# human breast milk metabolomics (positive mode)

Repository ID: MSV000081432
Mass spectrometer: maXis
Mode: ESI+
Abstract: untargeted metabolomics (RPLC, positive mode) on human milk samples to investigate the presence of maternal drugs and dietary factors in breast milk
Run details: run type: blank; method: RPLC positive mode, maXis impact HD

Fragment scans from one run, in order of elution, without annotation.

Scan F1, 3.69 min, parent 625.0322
245.940 3
331.958 3
371.971 3
393.972 5
413.975 5
455.990 6
475.991 4
477.991 9
540.006 14
541.005 7
558.016 9
622.028 100
623.031 34

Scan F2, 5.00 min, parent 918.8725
84.080 80
138.054 67
141.032 65
172.084 100
198.128 56
216.034 61
223.017 59
237.120 57
297.207 63
301.137 56
358.693 57
420.238 58
422.229 58
605.320 73
672.727 58
727.244 61
729.862 58
782.700 57

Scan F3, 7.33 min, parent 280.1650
108.871 10
109.097 7
119.089 10
121.026 7
124.055 8
131.006 10
131.836 11
148.094 9
149.023 100
150.028 7
167.031 8
179.082 8
179.106 8
196.127 9
234.960 7
240.283 8
251.119 7
253.092 8

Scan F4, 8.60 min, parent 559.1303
90.979 12
148.067 14
185.104 11
213.790 11
225.062 18
227.037 19
235.098 11
287.003 12
301.060 20
301.137 14
301.212 100
302.068 12
302.213 35
357.066 11
388.827 11
512.249 11
557.366 14
559.131 34

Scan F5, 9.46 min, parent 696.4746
87.043 100
133.088 19
143.110 19
158.965 30
191.919 19
197.083 19
203.129 35
216.920 28
226.960 29
291.228 19
325.033 25
400.222 22
475.287 26
560.847 19
592.374 26
646.432 27
675.453 40
675.947 26

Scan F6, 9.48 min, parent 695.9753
84.033 32
87.045 72
117.092 31
145.087 52
172.109 33
184.891 47
200.123 30
203.131 100
204.134 35
229.143 31
244.925 31
258.966 32
284.812 35
287.964 34
291.235 33
292.216 31
343.215 44
457.277 33

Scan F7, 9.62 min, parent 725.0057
87.027 25
87.046 90
88.050 25
149.987 26
152.063 25
158.091 25
175.135 29
200.122 42
203.132 100
216.926 32
261.172 40
341.197 24
342.785 24
352.812 38
399.247 25
707.468 40
721.532 26
722.401 23

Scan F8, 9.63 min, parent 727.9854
87.047 28
124.088 9
157.127 13
158.083 9
181.088 9
184.895 13
216.929 10
229.148 9
233.176 9
343.231 10
385.259 9
417.271 12
429.295 10
457.279 11
475.292 11
533.319 12
534.359 9
727.983 100

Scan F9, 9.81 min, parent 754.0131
87.045 100
101.100 28
117.090 37
159.142 25
175.136 46
200.122 27
201.858 23
203.127 91
226.957 26
258.161 32
261.170 41
262.172 41
307.121 24
417.244 36
504.697 25
591.370 36
704.455 24
733.497 32

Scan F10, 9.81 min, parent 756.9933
87.046 21
99.080 11
115.079 12
158.133 11
162.999 15
177.122 11
184.074 39
203.128 17
206.146 11
232.863 13
250.115 10
341.200 17
365.121 11
475.282 13
533.330 13
734.014 18
755.440 23
756.995 100

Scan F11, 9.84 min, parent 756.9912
82.996 13
87.042 25
145.081 14
146.984 16
153.993 15
172.097 14
184.073 74
220.973 14
229.135 13
284.904 14
291.217 15
299.129 13
344.197 13
417.238 19
475.281 16
733.493 14
733.988 17
756.995 100

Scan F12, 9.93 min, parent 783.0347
87.044 100
115.075 36
117.093 50
145.086 38
185.125 20
203.128 84
233.172 50
261.172 36
319.209 39
399.238 23
487.324 26
515.308 20
533.321 36
548.822 20
591.363 21
763.520 23
765.503 19
780.530 23
